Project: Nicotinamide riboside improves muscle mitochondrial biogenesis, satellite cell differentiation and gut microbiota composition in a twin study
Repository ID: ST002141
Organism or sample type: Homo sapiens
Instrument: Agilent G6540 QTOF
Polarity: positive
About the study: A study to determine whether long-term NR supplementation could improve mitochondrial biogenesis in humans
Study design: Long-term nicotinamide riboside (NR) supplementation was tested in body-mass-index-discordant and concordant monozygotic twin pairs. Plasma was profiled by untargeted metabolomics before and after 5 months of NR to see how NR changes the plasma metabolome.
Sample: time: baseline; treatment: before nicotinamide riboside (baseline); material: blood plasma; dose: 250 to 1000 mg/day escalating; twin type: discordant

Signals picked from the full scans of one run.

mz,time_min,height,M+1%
963.636,1.44,8.4e2,-
794.960,1.44,4.5e2,-
1549.967,1.45,5.1e2,-
1080.595,1.46,9.6e2,-
1278.803,1.46,6.4e2,78
522.215,1.46,4.0e2,-
313.274,1.47,2.0e3,22
142.087,1.47,1.7e3,-
1029.629,1.47,1.3e3,95
104.107,1.47,1.2e3,-
1532.983,1.47,9.1e2,92
599.441,1.47,6.9e2,-
1019.137,1.48,1.9e3,-
1508.987,1.48,1.9e3,91
554.394,1.48,1.3e3,41
1484.987,1.48,1.1e3,94
782.970,1.48,5.9e2,53
1035.640,1.48,5.6e2,-
1277.796,1.48,4.7e2,-
1044.586,1.49,1.2e3,57
523.300,1.49,8.4e2,74
1253.898,1.49,6.0e2,61
498.156,1.49,5.3e2,-
771.968,1.49,4.7e2,-
1029.118,1.49,4.1e2,-
1011.642,1.50,1.9e3,56
727.398,1.50,1.4e3,-
595.258,1.50,1.3e3,54
506.323,1.50,1.2e3,20
770.460,1.50,9.1e2,148
644.493,1.50,6.8e2,47
155.117,1.50,6.3e2,-
807.573,1.50,4.8e2,-
1068.576,1.50,4.3e2,-
232.064,1.51,2.2e3,-
975.646,1.51,1.9e3,46
516.307,1.51,1.9e3,33
506.359,1.51,1.7e3,-
208.134,1.51,1.1e3,-
999.649,1.51,8.5e2,-
476.311,1.51,5.6e2,-
422.347,1.51,4.9e2,-
186.122,1.51,4.9e2,-
1255.912,1.51,3.8e2,-
783.574,1.52,1.0e3,-
391.343,1.52,6.0e2,-
810.594,1.52,5.3e2,65
214.181,1.52,5.0e2,-
640.318,1.53,2.1e3,-
227.176,1.53,1.3e3,-
574.316,1.53,9.5e2,36
761.588,1.53,8.0e2,46
504.307,1.53,7.9e2,-
307.146,1.53,6.9e2,-
158.104,1.53,5.9e2,-
632.186,1.54,6.8e2,-
629.178,1.54,6.1e2,-
1124.507,1.54,5.3e2,-
365.343,1.54,4.4e2,-
659.515,1.54,4.3e2,-
276.196,1.55,1.2e3,-
181.084,1.55,1.2e3,-
711.100,1.55,7.7e2,-
159.028,1.55,6.5e2,-
302.197,1.55,6.0e2,-
59.060,1.55,5.8e2,-
1206.434,1.55,5.3e2,-
565.567,1.55,4.9e2,-
815.011,1.55,4.9e2,-
288.227,1.55,4.0e2,-
480.345,1.56,1.4e3,-
72.081,1.56,1.2e3,-
378.326,1.56,7.0e2,-
157.132,1.56,6.5e2,-
704.574,1.56,3.9e2,-
174.125,1.56,3.8e2,-
343.293,1.56,3.8e2,-
168.121,1.57,8.0e2,-
210.160,1.57,6.4e2,-
162.127,1.57,5.7e2,-
985.622,1.57,4.5e2,-
346.130,1.57,4.4e2,-
309.296,1.57,4.1e2,-
538.538,1.57,4.1e2,-
247.145,1.58,1.7e3,-
506.265,1.58,1.2e3,-
469.388,1.58,9.5e2,-
199.126,1.58,6.8e2,-
935.610,1.58,6.4e2,-
454.376,1.58,4.5e2,-
139.123,1.59,2.0e3,-
464.285,1.59,1.1e3,-
199.130,1.59,9.3e2,-
239.149,1.59,8.0e2,-
234.222,1.59,5.8e2,-
193.141,1.59,5.3e2,-
540.306,1.59,4.7e2,-
347.233,1.59,4.1e2,-
198.160,1.59,3.8e2,-
428.385,1.60,5.5e2,-
679.512,1.60,5.1e2,-
364.309,1.60,4.9e2,-
290.159,1.61,9.4e2,-
351.330,1.61,5.4e2,-
508.379,1.62,5.5e2,-
358.091,1.62,4.7e2,-
587.224,1.62,4.1e2,-
289.294,1.62,3.8e2,-
257.150,1.63,1.1e3,-
226.179,1.63,9.3e2,-
466.295,1.63,8.5e2,-
585.230,1.63,7.6e2,-
203.064,1.63,6.0e2,-
254.117,1.63,4.9e2,-
347.316,1.63,4.9e2,-
280.238,1.63,3.8e2,-
292.156,1.64,7.9e2,-
156.113,1.64,7.1e2,-
363.311,1.64,6.5e2,-
364.143,1.64,6.0e2,-
213.197,1.64,5.6e2,-
410.345,1.64,4.2e2,-
440.380,1.64,4.2e2,-
72.044,1.64,3.9e2,-
312.154,1.66,7.8e2,-
181.169,1.66,5.2e2,-
710.201,1.66,5.0e2,-
172.101,1.66,4.9e2,-
306.278,1.66,3.8e2,-
142.096,1.67,5.5e2,-
408.182,1.67,4.9e2,-
86.071,1.67,4.0e2,-
466.330,1.68,2.0e3,25
702.534,1.68,7.4e2,-
237.232,1.68,6.3e2,-
381.339,1.68,5.1e2,-
256.177,1.68,4.3e2,-
139.049,1.68,4.0e2,-
150.127,1.68,4.0e2,-
133.076,1.68,3.9e2,-
365.346,1.69,4.5e2,-
143.118,1.70,2.3e3,-
337.143,1.70,1.2e3,-
777.692,1.70,1.0e3,-
136.049,1.70,6.0e2,-
195.149,1.70,5.7e2,-
585.477,1.70,5.7e2,-
309.300,1.70,5.5e2,-
234.095,1.70,4.6e2,-
373.274,1.70,4.1e2,-
200.165,1.71,6.2e2,-
170.127,1.71,5.7e2,-
111.055,1.71,5.6e2,-
356.076,1.71,4.9e2,-
593.328,1.71,3.8e2,-
244.191,1.72,1.4e3,25
173.080,1.72,1.1e3,-
464.310,1.72,1.1e3,-
358.095,1.72,7.8e2,-
557.444,1.72,6.8e2,-
243.207,1.72,5.8e2,-
132.066,1.72,4.8e2,-
780.552,1.72,4.3e2,-
245.150,1.73,1.4e3,-
440.277,1.73,1.3e3,-
154.072,1.73,6.7e2,-
267.135,1.73,5.5e2,-
208.170,1.73,4.7e2,-
629.501,1.73,3.9e2,-
645.498,1.73,3.8e2,-
212.144,1.74,1.3e3,-
243.182,1.74,9.3e2,-
548.274,1.74,6.4e2,-
346.224,1.74,6.4e2,-
396.357,1.74,4.8e2,-
710.209,1.75,5.8e2,-
300.201,1.75,5.7e2,-
262.251,1.75,5.0e2,-
524.275,1.76,1.6e3,-
534.313,1.76,8.4e2,-
312.158,1.76,6.4e2,-
568.333,1.76,5.1e2,-
808.586,1.76,4.6e2,-
156.113,1.76,4.0e2,-
290.286,1.76,3.9e2,-
732.553,1.76,3.8e2,-
160.076,1.77,7.8e2,-
283.140,1.77,6.9e2,-
172.096,1.77,5.1e2,-
538.538,1.77,4.8e2,-
213.196,1.77,4.6e2,-
504.306,1.78,1.6e3,26
336.316,1.78,9.3e2,-
177.103,1.78,6.6e2,-
234.099,1.78,5.6e2,-
462.262,1.78,4.5e2,-
148.111,1.78,4.4e2,-
385.349,1.78,4.3e2,-
346.133,1.78,4.1e2,-
359.124,1.79,5.7e2,-
